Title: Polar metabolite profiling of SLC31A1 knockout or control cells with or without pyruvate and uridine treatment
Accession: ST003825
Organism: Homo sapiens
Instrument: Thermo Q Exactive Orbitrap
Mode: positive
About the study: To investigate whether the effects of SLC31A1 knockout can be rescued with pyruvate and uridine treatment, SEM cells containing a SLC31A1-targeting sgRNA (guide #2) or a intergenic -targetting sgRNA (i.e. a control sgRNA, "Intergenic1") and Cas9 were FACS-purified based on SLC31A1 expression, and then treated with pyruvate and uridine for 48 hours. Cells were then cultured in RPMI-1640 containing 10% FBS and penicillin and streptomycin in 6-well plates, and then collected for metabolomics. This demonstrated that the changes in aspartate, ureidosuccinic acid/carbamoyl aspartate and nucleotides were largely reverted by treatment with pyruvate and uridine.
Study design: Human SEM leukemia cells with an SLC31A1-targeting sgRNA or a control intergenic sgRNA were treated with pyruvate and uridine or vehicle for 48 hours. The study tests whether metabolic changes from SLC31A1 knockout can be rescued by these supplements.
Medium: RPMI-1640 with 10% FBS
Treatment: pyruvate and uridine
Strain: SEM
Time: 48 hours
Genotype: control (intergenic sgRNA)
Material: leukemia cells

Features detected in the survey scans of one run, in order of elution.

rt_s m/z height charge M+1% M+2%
34 238.199 3.4e4 - - -
51 182.190 1.0e5 - - -
88 766.555 2.5e5 - - -
88 884.537 1.3e5 - - -
88 339.288 7.9e4 - - -
89 577.517 1.9e5 1 55 -
89 909.541 1.9e5 1 46 -
89 885.541 1.7e5 - - -
89 886.549 1.6e5 - - -
89 385.272 1.2e5 - - -
89 928.587 9.3e4 1 52 -
89 336.325 9.2e4 - - -
89 862.549 5.6e4 - - -
91 901.339 3.3e5 1 49 -
91 814.555 3.0e5 1 56 -
91 886.395 2.2e5 1 55 -
91 869.365 2.2e5 1 61 -
91 943.411 2.1e5 - - -
91 625.514 2.0e5 - - -
91 721.501 1.8e5 - - -
91 876.551 1.8e5 1 49 -
91 695.352 1.5e5 - - -
91 90.064 1.4e5 - - -
91 100.509 1.4e5 - - -
91 932.618 1.4e5 1 46 -
91 658.289 1.3e5 - - -
91 603.533 1.3e5 1 54 -
91 930.603 1.2e5 1 75 -
91 816.572 1.1e5 - - -
91 87.839 1.0e5 - - -
91 280.263 5.4e4 - - -
92 880.582 3.0e5 1 63 -
92 520.508 2.1e5 1 35 -
92 722.505 2.1e5 - - -
92 691.307 2.0e5 - - -
92 684.196 1.7e5 1 67 -
92 90.176 1.7e5 - - -
92 637.301 1.6e5 - - -
92 371.099 1.5e5 - - -
92 676.295 1.5e5 - - -
92 554.173 1.4e5 - - -
92 870.987 1.2e5 - - -
92 92.507 1.2e5 - - -
92 774.534 1.2e5 1 77 -
92 536.504 1.2e5 - - -
92 672.269 1.2e5 - - -
92 628.190 1.1e5 - - -
92 702.207 1.0e5 1 67 -
92 810.521 6.2e4 - - -
94 776.549 3.8e5 1 56 -
94 780.582 3.8e5 1 45 -
94 882.596 3.6e5 1 39 -
94 742.533 3.0e5 - - -
94 81.505 2.6e5 - - -
94 87.622 2.3e5 - - -
94 884.607 2.2e5 1 34 -
94 446.992 2.0e5 - - -
94 85.394 1.9e5 - - -
94 84.395 1.9e5 - - -
94 87.062 1.6e5 - - -
94 878.563 1.6e5 - - -
94 89.617 1.4e5 - - -
94 457.303 1.3e5 - - -
94 84.731 1.3e5 - - -
94 125.000 1.3e5 - - -
94 864.566 1.3e5 1 49 -
94 338.341 1.2e5 - - -
94 778.530 1.2e5 - - -
94 85.170 1.0e5 - - -
94 92.620 9.2e4 - - -
94 85.505 9.2e4 - - -
94 357.213 8.7e4 - - -
94 82.950 7.6e4 - - -
94 377.165 7.3e4 - - -
94 80.502 6.6e4 - - -
94 610.179 6.6e4 - - -
95 86.951 3.8e5 - - -
95 804.547 3.3e5 1 53 -
95 822.595 3.1e5 - - -
95 89.953 2.9e5 - - -
95 90.177 2.7e5 - - -
95 823.598 2.7e5 - - -
95 824.609 2.5e5 1 60 -
95 87.397 2.4e5 - - -
95 864.637 2.2e5 - - -
95 466.173 2.0e5 - - -
95 92.732 1.8e5 - - -
95 738.538 1.8e5 1 50 -
95 92.956 1.5e5 - - -
95 313.143 1.4e5 - - -
95 88.288 1.4e5 - - -
95 90.289 1.3e5 - - -
95 886.622 1.3e5 - - -
95 392.253 1.2e5 - - -
95 463.130 9.9e4 - - -
95 85.398 9.5e4 - - -
95 81.169 9.0e4 - - -
95 355.223 8.4e4 - - -
95 85.842 8.2e4 - - -
95 89.729 7.8e4 - - -
